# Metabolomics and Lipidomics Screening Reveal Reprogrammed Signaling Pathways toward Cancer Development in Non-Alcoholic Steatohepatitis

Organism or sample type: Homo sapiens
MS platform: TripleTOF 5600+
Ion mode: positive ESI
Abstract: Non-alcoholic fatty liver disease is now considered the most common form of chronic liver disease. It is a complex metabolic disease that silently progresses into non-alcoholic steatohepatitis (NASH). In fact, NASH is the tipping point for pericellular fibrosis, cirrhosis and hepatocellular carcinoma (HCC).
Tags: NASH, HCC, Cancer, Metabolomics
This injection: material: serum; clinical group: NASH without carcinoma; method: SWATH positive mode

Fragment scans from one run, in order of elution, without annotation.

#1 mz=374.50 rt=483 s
**+++ >30%** 371.1049, 361.1395, 355.2288, 355.0698, 267.0007, 149.0220, 133.0840
**++ 10-30%** 372.1828, 371.3080, 371.2369, 369.1764, 366.1700, 365.1581, 363.1413, 361.0052, 357.1749, 356.0648, 353.2131, 351.1684, 341.0993, 268.9951, 216.0551, 210.1141, 203.0529, 201.9219, 199.9273, 167.0329, 147.0590

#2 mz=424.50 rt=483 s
**+++ >30%** 410.1203, 409.1879, 399.1884, 345.0364, 257.0834, 255.0676, 221.0840, 149.0271, 147.0685, 112.8965, 89.0634
**++ 10-30%** 421.1697, 407.1961, 405.2234, 361.0128, 341.0118, 336.2207, 295.1028, 289.9398, 258.0820, 223.0822, 207.0308, 185.1164, 184.0730, 173.0828, 154.0464, 133.0915, 114.8952

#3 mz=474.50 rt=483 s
**+++ >30%** 467.2091, 460.2807, 459.2834, 453.2083, 446.1290, 445.1198, 431.0870, 430.0958, 429.0972, 341.0230, 221.0851, 147.0658
**++ 10-30%** 465.2404, 460.1702, 455.2180, 451.2064, 447.1228, 411.2309, 369.1236, 345.0370, 343.0132, 342.0186, 324.9916, 295.1075, 281.0596, 270.0009, 207.0322, 133.0862

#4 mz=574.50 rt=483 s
**+++ >30%** 565.2844, 560.3217, 543.2953, 517.2694
**++ 10-30%** 571.2596, 568.2604, 566.2812, 564.2558, 563.3311, 561.3243, 558.2993, 557.2747, 556.9333, 556.2310, 553.2830, 552.7668, 552.2903, 544.3026, 349.1892, 345.0367, 288.2001, 221.0820, 219.0979, 133.0832, 86.0939
**+ <10%** 562.3084, 551.2548, 359.1594

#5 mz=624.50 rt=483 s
**+++ >30%** 615.2958, 612.1748, 611.1843, 610.1833, 605.3176, 356.0710, 355.0692, 288.2055, 221.0831
**++ 10-30%** 617.3049, 616.2929, 614.7545, 614.2905, 613.1860, 609.3105, 602.8138, 602.3117, 601.2817, 588.3270, 517.2756, 415.0282, 361.0103, 357.0733, 282.0520, 281.0509, 266.9985, 223.0833, 86.0959

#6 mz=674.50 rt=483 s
**+++ >30%** 669.3356, 668.8374, 668.3383
**++ 10-30%** 672.8085, 672.3115, 669.8358, 660.2787, 659.3224, 657.3149, 653.3257, 652.3291, 588.2973, 129.1026, 86.0949
**+ <10%** 668.7048, 665.0903, 623.8151, 558.7607, 430.0960, 429.0883, 341.0211

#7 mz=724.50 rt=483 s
**+++ >30%** 722.8190, 721.6729, 721.3549, 720.3199, 719.3376, 718.8168, 718.7029, 718.3514, 717.3289, 715.7005, 715.2958, 714.3262, 711.3549, 709.8421, 709.3274, 709.0088, 708.6699, 708.3593, 708.3153, 707.8243, 706.3026, 705.8327, 705.3394, 703.8412, 701.6669, 701.3362, 288.2112

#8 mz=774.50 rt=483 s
**+++ >30%** 772.6503, 771.8929, 771.3633, 770.8669, 770.6967, 770.0181, 768.8920, 768.7377, 768.3953, 762.6962, 760.9189, 760.2150, 759.2348, 758.2351, 754.6910, 718.3616, 717.3633, 589.3188, 588.3199, 541.2412, 517.2678, 288.2038
**++ 10-30%** 767.3287, 559.2421, 281.0571

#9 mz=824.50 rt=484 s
**+++ >30%** 718.3531, 717.3538, 588.3085, 517.2751, 288.2036
**++ 10-30%** 821.3444, 818.3546, 817.8741, 817.3644, 816.8796, 815.8338, 808.3616, 807.8489, 807.3526, 804.3459, 719.3531, 692.2748, 674.2578, 656.2537, 589.3109, 545.2240, 518.2728, 476.2008, 460.2544, 458.1884, 440.1797, 375.1528, 217.0821

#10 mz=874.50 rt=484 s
**+++ >30%** 871.4063, 870.9116, 870.4113, 865.3611, 864.8608, 855.3692, 854.8704, 854.3723, 853.8683
**++ 10-30%** 872.8276, 871.9217, 865.8638, 857.8702, 857.3707, 856.8649, 855.8696
**+ <10%** 872.4437, 868.3699, 867.8582, 866.3682, 860.4791, 858.8871, 858.3901, 856.3954, 854.2231, 717.3620

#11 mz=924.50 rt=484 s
**+++ >30%** 921.9398, 921.4349, 920.9388
**++ 10-30%** 922.4426, 919.3417, 906.9218
**+ <10%** 922.9429, 921.7991, 920.3431, 917.3629, 913.8069, 913.4342, 912.9370, 912.4547, 911.4053, 909.4275, 907.8320, 906.3342, 905.8227, 904.3750, 903.8121, 903.3964, 903.3190, 902.8098, 901.4670, 900.8936, 830.4642, 717.3570

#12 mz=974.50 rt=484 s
**+++ >30%** 970.3896, 968.1390, 967.4678, 966.4414, 964.7957, 964.4749, 962.4026, 961.7432, 961.4064, 960.9312, 960.4065, 958.9131, 958.4274, 952.4000, 951.9105, 951.4118, 950.9016, 938.3994
**++ 10-30%** 971.8881, 971.5161, 971.4575, 970.9053, 965.4646, 962.1886, 961.9588, 960.5213, 960.3453, 846.3975

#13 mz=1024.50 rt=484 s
**+++ >30%** 1022.9786, 1018.0217, 1017.4829, 1013.5167, 1013.0086, 1012.5121, 1012.0189
**++ 10-30%** 1020.0007, 1018.9696, 1018.4678, 1016.9824, 1015.9535, 1015.4505, 1014.5168, 1014.0259, 1009.5054, 1008.9552, 1008.8326, 1007.9492, 1007.4433, 1006.5125, 1005.9830, 1005.4852, 1003.3186

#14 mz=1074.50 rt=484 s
**+++ >30%** 1063.5343, 1062.5284
**++ 10-30%** 1071.4944, 1065.5369, 1064.5238, 1063.9333, 1063.2832, 1059.4847, 1054.9827, 1052.9946, 1052.5197, 1052.0140, 1051.4856
**+ <10%** 1072.1761, 1072.0017, 1069.5530, 1068.5447, 1066.5486, 1065.9945, 1064.8754, 1064.4561, 1063.0179, 1057.9518, 1055.5114, 1054.5197, 1053.4641, 1052.4510, 1050.9847

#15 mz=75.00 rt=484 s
**+++ >30%** 59.0505
**++ 10-30%** 70.0646, 69.0446, 61.0404, 60.0524, 57.0574, 53.0028
**+ <10%** 72.0802, 65.0390, 60.0816, 58.8757, 56.0485, 55.0552

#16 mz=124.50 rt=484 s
**+++ >30%** 118.0870, 58.0657
**++ 10-30%** 70.0664, 59.0730, 59.0498
**+ <10%** 121.0314, 119.0905, 117.0732, 116.0715, 106.0656, 104.1093, 95.0510, 86.0969, 84.0438, 73.0640, 72.0825, 67.0552, 65.0401, 60.0803, 60.0458, 55.0546

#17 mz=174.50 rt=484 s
**+++ >30%** 149.0263, 146.0629, 128.0529, 91.0550
**++ 10-30%** 170.0986, 163.0408, 162.1123, 157.0947, 145.0649, 143.1197, 135.0462, 130.0874, 128.1088, 118.0826, 117.0704, 115.0584, 105.0705, 103.0492, 93.0692, 86.0967, 84.0818, 77.0383, 76.0397, 70.0665, 67.0567, 65.0401
**+ <10%** 107.0862, 105.0387

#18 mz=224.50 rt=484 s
**+++ >30%** 220.1800, 219.1763, 217.1107, 214.0911, 205.1575, 203.0508, 165.0550, 159.0643, 149.0230, 134.0621, 93.0704, 91.0543, 77.0402
**++ 10-30%** 222.1174, 221.1862, 216.0952, 210.1045, 203.1463, 188.0702, 177.1250, 161.0982, 147.0578, 146.0603, 145.0998, 143.0807, 129.0666, 121.0659, 117.0638

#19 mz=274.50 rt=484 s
**+++ >30%** 149.0217
**++ 10-30%** 258.1091, 150.0259, 104.1057
**+ <10%** 221.0166, 205.0848, 124.9989, 121.0278

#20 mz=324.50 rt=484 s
**+++ >30%** 319.1082, 317.1139, 314.1451, 311.2041, 307.0813, 302.1977, 302.1261, 301.1375, 249.0723, 199.0191, 197.9286, 194.0620, 159.0281, 141.0157, 112.8955
**++ 10-30%** 321.1308, 318.1130, 317.1535, 313.1215, 307.1825, 303.1924, 303.1341, 293.1880, 265.1327, 215.0261, 203.0673, 133.0868, 111.1143

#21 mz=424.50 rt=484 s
**+++ >30%** 418.2170, 417.1587, 413.2335, 412.2111, 409.1891, 408.1669, 405.2234, 405.1727, 402.2337, 345.0365, 336.2228, 295.1046, 281.0579, 257.0817, 255.0693, 221.0894, 207.0353
**++ 10-30%** 415.2571, 411.1711, 410.1854, 407.1747, 210.1104, 208.0399, 184.0730, 177.1121, 171.1380, 133.0876, 112.8973

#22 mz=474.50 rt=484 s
**+++ >30%** 459.2822, 453.2107, 446.1316, 445.1225, 429.0911, 342.0209, 341.0177, 221.0853, 147.0642
**++ 10-30%** 467.2065, 466.1677, 463.1414, 462.1531, 460.2596, 459.1804, 455.2130, 452.2103, 448.1216, 447.1163, 431.0935, 430.0905, 369.1302, 343.0182, 296.1112, 295.1030, 281.0491, 207.0326, 133.0860

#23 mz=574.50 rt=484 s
**+++ >30%** 565.2850, 561.3201, 560.3307, 557.2585, 544.3074, 543.2974, 517.2744, 288.2037
**++ 10-30%** 571.2968, 569.2601, 568.2839, 566.2818, 565.1996, 564.2617, 559.2574, 556.9371, 555.3052, 552.8589, 552.7869, 552.2781, 541.2213, 518.2678, 500.2614, 460.2511, 357.1210, 219.1195, 217.0828, 86.0945

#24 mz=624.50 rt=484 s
**+++ >30%** 615.3006, 612.1916, 611.1835, 610.1845, 606.3173, 605.3159, 355.0732
**++ 10-30%** 622.2841, 618.2686, 617.2934, 616.2991, 614.2949, 613.1805, 612.8130, 602.8068, 601.2729, 589.3109, 588.3145, 558.2750, 517.2723, 369.1210, 357.0713, 356.0703, 343.1271, 288.2068, 281.0518, 221.0831, 219.1351

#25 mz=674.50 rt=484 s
**+++ >30%** 669.3428, 668.8404, 668.3372, 659.3327
**++ 10-30%** 665.8271, 664.3275, 660.2775, 653.3362, 652.2974, 644.3245, 635.3177, 626.3128, 614.8207, 588.3172, 517.2729, 431.0902, 430.0917, 429.0912, 341.0233, 129.1024, 86.0962

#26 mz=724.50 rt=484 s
**+++ >30%** 722.0134, 721.3536, 721.0110, 718.8537, 718.3675, 717.8212, 717.3348, 716.3457, 713.3681, 710.9957, 710.6616, 710.0166, 709.3156, 709.0030, 708.8291, 708.7044, 708.3346, 707.8273, 706.3167, 705.3309, 703.6661, 703.3373, 702.3443, 702.0319, 701.6680, 701.3383, 700.3421, 517.2646

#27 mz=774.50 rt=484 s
**+++ >30%** 771.3669, 770.3743, 768.3636, 767.3501, 766.9793, 766.0384, 764.0362, 763.0257, 761.2136, 760.2178, 759.2074, 758.2266, 757.7783, 757.3625, 757.0516, 756.7259, 756.0333, 755.3486, 754.3677, 750.7193, 749.3390, 718.3423, 717.3494, 706.3243, 541.2168, 517.2744, 288.2015, 274.0951

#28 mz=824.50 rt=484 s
**+++ >30%** 717.3535, 588.3100, 517.2761, 288.2015
**++ 10-30%** 822.3287, 821.3193, 818.3607, 817.8645, 817.3625, 816.8796, 811.3508, 808.3489, 807.8489, 807.3364, 804.3787, 719.3497, 718.3613, 700.3348, 692.2701, 674.2599, 589.3058, 545.2143, 518.2650, 460.2516, 458.1865, 375.1469
**+ <10%** 527.2036, 357.1447

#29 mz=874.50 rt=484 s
**+++ >30%** 871.4142, 870.9128, 870.4167, 865.3649, 864.8563, 854.8712, 854.3760, 853.8727
**++ 10-30%** 872.8410, 872.4348, 871.9130, 865.8602, 857.3796, 856.8816, 855.8658, 855.3743
**+ <10%** 868.3680, 861.9030, 861.4839, 861.4273, 860.4880, 857.8718, 856.3715, 851.7681, 830.4283, 788.3951, 717.3397, 288.2016

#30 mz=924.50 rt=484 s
**+++ >30%** 921.9448, 921.4377, 920.9378
**++ 10-30%** 922.9363, 922.4393
**+ <10%** 921.8392, 919.3626, 917.2970, 916.4375, 915.4656, 913.7933, 912.4463, 911.9368, 911.8538, 911.4467, 911.3621, 910.4785, 909.3791, 908.8759, 907.2347, 906.8022, 904.4089, 903.8136, 903.3980, 903.3190, 902.8237, 901.4885, 900.8639

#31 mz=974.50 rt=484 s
**+++ >30%** 972.3444, 971.8752, 971.7814, 970.4261, 965.9692, 965.7709, 965.4398, 964.4270, 963.9401, 962.7673, 961.9055, 961.3935, 960.4065, 959.8684, 959.3791, 958.8871, 958.4268, 953.4444, 953.1943, 952.8350, 952.4185, 951.9214, 951.8217, 951.4303, 951.3989, 939.4854, 938.4000, 361.0036

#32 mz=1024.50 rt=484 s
**+++ >30%** 1024.5034, 1022.9967, 1017.9767, 1017.4948, 1016.4555, 1013.9892, 1013.4852, 1013.0021, 1012.5037, 1012.0182, 1006.5093, 1005.4827
**++ 10-30%** 1022.4739, 1021.3362, 1017.0133, 1016.9567, 1015.8134, 1015.4540, 1012.8185, 1011.2793, 1011.1661, 1007.5139, 1007.4167, 1005.9628, 1004.8326, 1003.2406, 1002.7684, 834.8965

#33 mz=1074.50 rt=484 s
**+++ >30%** 1063.5214, 1062.5388
**++ 10-30%** 1070.4774, 1068.4281, 1066.5172, 1066.0026, 1064.5370, 1063.0077, 1055.5087, 1053.0160, 1052.5183, 1052.2083, 1052.0078, 1051.5046
**+ <10%** 1072.0083, 1070.9884, 1070.7155, 1070.0223, 1066.2625, 1065.9242, 1065.4939, 1064.0144, 1063.1227, 1062.0300, 1057.5034, 1056.4906, 1055.0081, 1050.9952

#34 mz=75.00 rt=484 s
**+++ >30%** 61.0344, 59.0506
**++ 10-30%** 69.0451, 53.0038
**+ <10%** 65.0391, 60.0478

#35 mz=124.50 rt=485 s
**+++ >30%** 118.0876, 59.0728, 58.0663
**++ 10-30%** 77.0396, 73.0656, 65.0399, 59.0498
**+ <10%** 121.0320, 119.0914, 109.0718, 109.0117, 106.0658, 104.1087, 102.0531, 93.0571, 92.0579, 91.0554, 86.0996, 84.0451, 81.0713, 78.0352, 72.0815, 70.0654, 69.0713, 68.9822, 66.0425, 55.0556, 53.0394

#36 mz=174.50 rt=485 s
**+++ >30%** 162.1121, 149.0221, 146.0601, 130.0879, 128.0500, 91.0530
**++ 10-30%** 170.0968, 163.1183, 163.0405, 158.0993, 157.0963, 153.0923, 145.1033, 143.1190, 135.0428, 134.0623, 133.0636, 132.0992, 128.1069, 121.0278, 120.0821, 118.0858, 117.0660, 107.0848, 86.0961, 84.0810, 76.0398, 70.0651

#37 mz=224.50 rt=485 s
**+++ >30%** 217.1069, 205.1583, 165.0560, 149.0230, 91.0534
**++ 10-30%** 222.1158, 220.1805, 216.0854, 214.0913, 210.1105, 206.1591, 203.0512, 188.0680, 183.0934, 181.0878, 177.0551, 173.0847, 161.0854, 160.0772, 159.0636, 155.0717, 146.0603, 134.0600, 129.0658, 121.0647, 111.1190, 93.0686, 77.0361

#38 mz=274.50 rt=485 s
**+++ >30%** 149.0224
**++ 10-30%** 258.1088, 150.0245
**+ <10%** 205.0853, 121.0260, 104.1056

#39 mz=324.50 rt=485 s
**+++ >30%** 321.1367, 319.1413, 317.1481, 311.2017, 308.0852, 307.2466, 307.0841, 305.1679, 303.1387, 302.1969, 302.1249, 301.1407, 291.1881, 283.1482, 249.0765, 203.0507, 199.1690, 199.0223, 194.0714, 175.0800, 159.0279, 157.0940, 141.0197, 133.0912, 131.0898, 112.8960, 98.9861, 89.0594

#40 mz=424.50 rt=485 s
**+++ >30%** 421.1664, 418.2492, 416.2381, 415.2573, 413.2373, 412.2094, 411.1628, 410.1183, 409.1869, 407.1663, 405.1621, 401.2108, 365.1999, 345.0445, 341.0150, 336.2173, 295.0999, 289.9311, 266.0576, 257.0808, 223.0707, 221.0865, 210.1074, 207.0334, 195.1210, 149.0301, 133.0864, 112.8934

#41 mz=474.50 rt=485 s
**+++ >30%** 451.1814, 446.1254, 445.1170, 429.0848, 369.1234, 342.0184, 341.0169, 221.0840
**++ 10-30%** 467.2208, 462.1339, 460.2845, 459.2823, 454.2176, 453.2086, 451.2192, 447.1186, 441.8143, 432.0937, 431.0798, 430.0864, 343.0096, 307.0733, 295.0999, 285.0744, 281.0481, 232.0908, 207.0293, 147.0653

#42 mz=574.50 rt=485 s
**+++ >30%** 571.2759, 565.2794, 560.3305, 557.2688, 552.2841, 543.3050, 517.2727
**++ 10-30%** 570.6036, 570.2679, 566.2971, 564.2592, 563.3286, 563.2808, 562.3167, 561.3375, 556.9295, 556.2443, 555.2411, 553.2899, 552.7822, 551.2130, 544.3023, 518.2864, 359.1875, 288.2065, 86.0970
**+ <10%** 460.2576, 364.1526

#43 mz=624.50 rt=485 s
**+++ >30%** 611.1837, 610.1823, 606.3194, 605.3194, 355.0723
**++ 10-30%** 615.3016, 612.1786, 607.3170, 588.3069, 357.0674, 356.0703, 343.1260, 221.0865
**+ <10%** 622.2947, 621.3796, 616.2915, 614.2879, 613.1871, 609.3078, 604.3422, 603.2964, 587.2991, 517.2714, 456.2095, 438.2041, 325.1200, 281.0555, 267.0024

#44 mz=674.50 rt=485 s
**+++ >30%** 669.3400, 668.8373, 668.3399, 659.3284
**++ 10-30%** 669.8391, 666.3390, 665.2557, 661.8252, 660.3264, 653.3343, 651.7849, 615.3198, 614.8123, 588.3172, 429.0971, 203.1413, 129.1043, 86.0974

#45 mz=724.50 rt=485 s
**+++ >30%** 721.3442, 718.3442, 717.3812, 716.6841, 716.3469, 716.0218, 715.3484, 714.8593, 711.0041, 709.6981, 709.3357, 708.8279, 708.6750, 708.3303, 707.8223, 705.3357, 703.6522, 703.3691, 703.0225, 702.6963, 702.3765, 702.0106, 701.6708, 701.3393, 588.3080, 470.1711, 361.0052, 288.2012

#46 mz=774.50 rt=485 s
**+++ >30%** 772.3711, 771.3615, 770.8493, 769.0028, 768.3902, 764.6869, 764.3643, 764.0383, 763.6950, 762.3754, 761.3188, 760.3647, 760.2272, 759.2227, 758.2159, 757.3789, 756.7242, 756.3855, 755.6834, 755.0420, 753.4141, 751.3944, 750.7921, 732.3623, 717.3480, 588.3017, 517.2686, 288.2006

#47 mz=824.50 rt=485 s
**+++ >30%** 718.3503, 717.3527, 588.3100, 517.2745, 288.2029
**++ 10-30%** 822.3897, 821.3452, 820.3849, 818.8369, 818.3813, 817.3779, 816.8870, 808.8322, 808.4371, 808.3387, 807.3611, 727.3414, 719.3555, 692.2802, 674.2714, 656.2484, 638.2338, 589.3162, 518.2782, 476.1951, 458.2013, 440.1771, 375.1518

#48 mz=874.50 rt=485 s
**+++ >30%** 871.4152, 870.9116, 870.4089, 865.3604, 854.8651, 854.3685, 853.8697
**++ 10-30%** 872.8350, 871.9086, 865.8745, 864.8543, 857.3790, 856.8707, 855.3746
**+ <10%** 872.4291, 867.8683, 866.3765, 861.4002, 860.4544, 858.9135, 698.3044, 588.3122, 288.2031

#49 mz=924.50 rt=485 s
**+++ >30%** 921.9362, 921.4409, 920.9459
**++ 10-30%** 922.4453, 912.4482, 906.3249
**+ <10%** 922.9483, 920.3652, 919.3552, 916.9049, 916.4224, 914.4611, 914.3046, 913.4192, 911.9818, 911.9146, 911.4207, 910.9920, 908.8852, 908.4211, 907.3226, 905.8213, 904.8172, 903.4330, 903.3404, 902.8201, 901.4835, 900.8245

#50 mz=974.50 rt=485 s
**+++ >30%** 972.9500, 972.4581, 970.8787, 965.4534, 964.8831, 964.4567, 964.3626, 963.8086, 963.4553, 962.9013, 962.3830, 961.8680, 961.4052, 960.9764, 960.4261, 958.8922, 954.4618, 952.9746, 952.4164, 951.9685, 951.4420, 950.8915, 939.3794, 938.4157, 834.8994
**++ 10-30%** 961.5388, 959.3937, 953.7804

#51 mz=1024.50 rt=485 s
**+++ >30%** 1017.4980, 1016.9741, 1013.0124, 1012.5198, 1012.0143, 1007.9730, 1006.5205
**++ 10-30%** 1024.4907, 1022.0343, 1021.7847, 1021.4326, 1017.9594, 1016.9149, 1015.9920, 1013.2766, 1012.8082, 1011.2115, 1008.9521, 1005.5108, 1004.4365, 1004.3470, 1003.1837, 1003.0076, 1000.8437
